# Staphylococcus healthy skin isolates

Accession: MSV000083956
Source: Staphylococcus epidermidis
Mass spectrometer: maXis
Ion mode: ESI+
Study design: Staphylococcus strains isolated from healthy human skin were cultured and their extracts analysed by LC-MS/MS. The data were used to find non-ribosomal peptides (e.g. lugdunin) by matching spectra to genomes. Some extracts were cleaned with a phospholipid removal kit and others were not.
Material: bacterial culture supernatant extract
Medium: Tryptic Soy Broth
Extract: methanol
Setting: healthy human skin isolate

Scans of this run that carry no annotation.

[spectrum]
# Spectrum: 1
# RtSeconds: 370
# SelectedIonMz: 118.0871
# mz,I
76.0390,0.140
118.0844,1.000

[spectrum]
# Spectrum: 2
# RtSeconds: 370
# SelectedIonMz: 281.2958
# mz,I
120.0808,0.104
161.1207,0.100
169.1537,0.110
281.2964,1.000

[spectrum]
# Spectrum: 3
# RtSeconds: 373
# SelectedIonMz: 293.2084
# mz,I
109.1049,0.095
124.0834,0.122
176.0658,0.064
221.1223,0.119
228.9141,0.065
231.2073,0.040
248.0882,0.050
277.2109,0.078
286.8197,0.136
291.2278,0.107
293.2106,1.000

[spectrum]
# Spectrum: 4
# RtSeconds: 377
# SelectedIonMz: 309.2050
# mz,I
98.9832,0.129
175.0278,0.144
178.0891,0.154
193.1165,0.219
221.0944,0.154
221.1187,0.378
222.1229,0.108
242.8846,0.206
248.8717,0.095
248.9781,0.090
252.1283,0.103
253.1415,1.000
254.1142,0.136
275.2419,0.116
291.2662,0.108
292.9748,0.082
293.2472,0.062
307.2320,0.129
309.2080,0.136

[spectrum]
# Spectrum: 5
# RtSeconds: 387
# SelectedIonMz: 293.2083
# mz,I
173.1340,0.122
177.0508,0.113
189.1644,0.086
233.0974,0.159
243.7430,0.107
265.2153,0.147
276.2345,0.107
291.2432,0.229
293.2094,1.000

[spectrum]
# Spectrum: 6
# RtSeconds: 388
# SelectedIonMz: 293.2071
# mz,I
82.0220,0.218
82.9462,0.114
113.1334,0.134
176.0587,0.178
177.0491,0.201
274.1367,0.164
293.2097,1.000

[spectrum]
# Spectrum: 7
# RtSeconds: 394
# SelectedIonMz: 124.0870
# mz,I
113.9494,0.091
124.0874,1.000

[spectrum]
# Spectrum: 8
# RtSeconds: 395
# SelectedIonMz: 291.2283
# mz,I
80.9469,0.153
227.1184,0.144
236.1749,0.068
251.0489,0.177
291.2276,1.000

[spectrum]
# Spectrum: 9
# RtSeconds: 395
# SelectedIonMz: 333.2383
# mz,I
123.1137,0.118
177.1590,0.105
188.1141,0.038
263.2331,0.103
283.8949,0.108
287.1665,0.038
333.2362,1.000

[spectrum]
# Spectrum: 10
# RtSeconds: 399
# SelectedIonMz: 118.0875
# mz,I
117.9676,0.151
118.0855,1.000
118.5750,0.041

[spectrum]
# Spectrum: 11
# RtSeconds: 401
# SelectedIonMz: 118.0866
# mz,I
117.0937,0.188
118.0488,0.043
118.0884,1.000

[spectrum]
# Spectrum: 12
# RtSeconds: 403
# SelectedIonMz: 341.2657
# mz,I
208.8534,0.049
280.1862,0.087
281.8480,0.141
286.8330,0.068
299.1591,0.133
299.2578,0.101
317.0379,0.128
320.8613,0.177
322.9942,0.101
341.2654,1.000

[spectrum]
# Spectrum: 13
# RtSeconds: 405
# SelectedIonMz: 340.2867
# mz,I
93.0616,0.143
95.0843,0.117
155.1073,0.099
164.9359,0.130
207.2133,0.065
237.0085,0.060
251.2308,0.115
263.2431,0.224
280.2539,0.177
281.2550,0.120
295.9919,0.143
319.0326,0.130
338.0615,0.099
338.2578,0.125
340.2855,1.000

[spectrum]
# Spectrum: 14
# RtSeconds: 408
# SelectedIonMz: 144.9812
# mz,I
100.0792,0.149
121.9668,1.000
144.9786,0.633

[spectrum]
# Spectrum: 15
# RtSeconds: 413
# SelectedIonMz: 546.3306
# mz,I
142.9346,0.052
164.9302,0.108
216.1239,0.043
247.1684,0.062
263.0463,0.378
264.0514,0.054
265.0385,0.060
288.8091,0.052
311.1797,0.102
319.1023,0.343
320.0926,0.094
320.1264,0.060
321.2354,0.070
338.1250,0.057
366.8836,0.089
375.1714,1.000
376.1076,0.041
376.1737,0.343
393.1862,0.102
427.2858,0.043
431.1372,0.070
431.1843,0.122
431.2335,0.519
432.2369,0.135
444.9893,0.078
486.8096,0.060
487.2319,0.190
487.2888,0.857
488.2909,0.256
489.3029,0.041

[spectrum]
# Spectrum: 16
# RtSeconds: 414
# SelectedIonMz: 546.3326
# mz,I
164.9289,0.051
197.9839,0.055
199.9881,0.075
262.9972,0.052
263.0424,0.418
264.0407,0.082
303.8832,0.069
319.1120,0.406
320.1040,0.079
321.1196,0.062
350.8947,0.042
363.9900,0.062
375.1092,0.046
375.1676,0.520
376.1728,0.271
426.2563,0.040
431.1688,0.051
431.2354,0.610
432.2467,0.078
449.2272,0.048
452.0968,0.087
487.2071,0.058
487.2965,1.000
488.2768,0.209
488.3117,0.342
506.3201,0.068
544.6907,0.040

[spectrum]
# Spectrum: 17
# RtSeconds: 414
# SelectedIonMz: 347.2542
# mz,I
83.8814,0.423
173.0818,1.000
191.0000,0.239
205.0442,0.535
314.1776,0.676
319.8205,0.254
328.1961,0.845

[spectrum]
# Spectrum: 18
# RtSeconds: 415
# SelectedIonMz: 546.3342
# mz,I
221.9733,0.109
222.0529,0.106
263.0442,0.565
264.0478,0.061
283.0258,0.109
319.1073,0.337
349.8288,0.064
375.1627,0.827
376.1691,0.189
377.4312,0.047
377.7468,0.139
378.3841,0.072
379.3737,0.042
390.1685,0.111
431.2379,0.340
432.2125,0.290
432.2360,0.270
485.3597,0.084
487.2329,0.136
487.3090,1.000
488.1833,0.123
488.2837,0.276
488.9635,0.064
538.2105,0.142

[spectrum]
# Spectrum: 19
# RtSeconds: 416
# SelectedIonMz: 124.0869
# mz,I
123.9683,0.081
124.0441,0.238
124.0863,1.000

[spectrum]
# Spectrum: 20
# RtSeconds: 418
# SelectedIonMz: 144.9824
# mz,I
103.9544,0.104
121.9666,1.000
131.9417,0.101
131.9638,0.134
144.9801,0.685

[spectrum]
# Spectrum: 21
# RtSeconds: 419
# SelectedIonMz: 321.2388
# mz,I
151.1013,0.095
205.0492,0.061
235.1727,0.072
270.9836,0.066
286.8990,0.029
321.2366,1.000

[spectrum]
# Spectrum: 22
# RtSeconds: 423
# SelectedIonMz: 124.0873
# mz,I
123.0964,0.103
123.9686,0.145
124.0243,0.137
124.0645,0.205
124.0869,1.000

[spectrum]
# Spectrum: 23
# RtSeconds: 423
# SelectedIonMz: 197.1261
# mz,I
95.8701,0.028
133.9503,0.062
169.1340,0.447
170.1411,0.088
172.9600,0.118
191.9434,0.083
197.1249,1.000

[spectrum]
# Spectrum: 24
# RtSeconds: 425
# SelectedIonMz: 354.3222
# mz,I
131.0937,0.603
140.0906,0.436
230.1391,0.551
302.9683,0.539
312.0061,0.461
331.3011,0.782
333.2968,0.615
349.3289,0.551
354.3246,1.000

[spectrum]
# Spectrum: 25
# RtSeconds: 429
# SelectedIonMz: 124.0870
# mz,I
123.0537,0.141
123.0883,0.113
123.9612,0.129
124.0872,1.000

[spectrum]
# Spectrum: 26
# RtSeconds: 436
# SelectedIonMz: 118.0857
# mz,I
113.9556,0.110
118.0881,1.000

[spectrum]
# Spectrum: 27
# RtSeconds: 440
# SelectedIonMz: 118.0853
# mz,I
91.0537,0.137
118.0880,1.000

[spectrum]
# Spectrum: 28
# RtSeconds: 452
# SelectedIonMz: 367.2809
# mz,I
129.1098,0.257
219.1032,0.486
247.0504,0.514
295.1122,0.486
365.1289,1.000

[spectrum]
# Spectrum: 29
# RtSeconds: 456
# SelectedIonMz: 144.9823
# mz,I
103.9546,0.058
121.9663,0.585
122.9718,0.042
131.9576,0.045
144.9808,1.000

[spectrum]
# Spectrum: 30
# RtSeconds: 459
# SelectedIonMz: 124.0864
# mz,I
115.9693,0.083
124.0869,1.000

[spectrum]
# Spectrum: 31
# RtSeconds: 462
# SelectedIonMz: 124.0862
# mz,I
123.0967,0.111
123.9662,0.101
124.0860,1.000

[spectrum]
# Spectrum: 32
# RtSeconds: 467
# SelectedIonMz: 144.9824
# mz,I
103.9542,0.052
121.9668,1.000
131.9385,0.050
131.9597,0.103
144.9809,0.717

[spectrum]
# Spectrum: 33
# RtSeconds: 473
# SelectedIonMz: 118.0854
# mz,I
118.0857,1.000
118.1591,0.053

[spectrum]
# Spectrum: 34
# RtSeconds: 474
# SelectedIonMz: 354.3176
# mz,I
113.0273,0.246
175.0930,0.219
197.1613,0.127
230.1387,0.165
254.2596,0.154
287.1184,0.135
295.2609,0.185
299.2267,0.154
310.1036,0.046
313.2811,0.108
313.3056,0.161
314.2818,0.185
315.2557,0.192
317.3213,0.200
331.1671,0.154
331.3018,1.000
333.2941,0.158
349.3081,0.227
351.1866,0.042
352.3211,0.219
354.3156,0.754

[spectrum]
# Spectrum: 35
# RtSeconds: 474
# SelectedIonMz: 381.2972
# mz,I
127.1112,1.000
337.3094,0.602

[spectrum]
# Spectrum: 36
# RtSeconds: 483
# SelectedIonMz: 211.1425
# mz,I
86.0961,0.072
101.6168,0.033
211.1401,1.000

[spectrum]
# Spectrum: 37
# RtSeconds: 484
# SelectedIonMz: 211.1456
# mz,I
195.0783,1.000

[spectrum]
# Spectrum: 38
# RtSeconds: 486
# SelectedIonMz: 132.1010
# mz,I
86.0975,0.243
121.9641,0.385
132.1035,1.000

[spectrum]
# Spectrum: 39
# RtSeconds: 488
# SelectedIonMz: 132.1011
# mz,I
86.0735,0.105
86.0969,0.196
121.9658,0.740
123.9630,0.050
132.0990,1.000

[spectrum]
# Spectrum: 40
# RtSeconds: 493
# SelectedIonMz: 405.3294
# mz,I
116.9670,0.039
155.0492,0.123
201.0427,0.033
325.2422,0.086
403.3138,0.055
405.3340,1.000
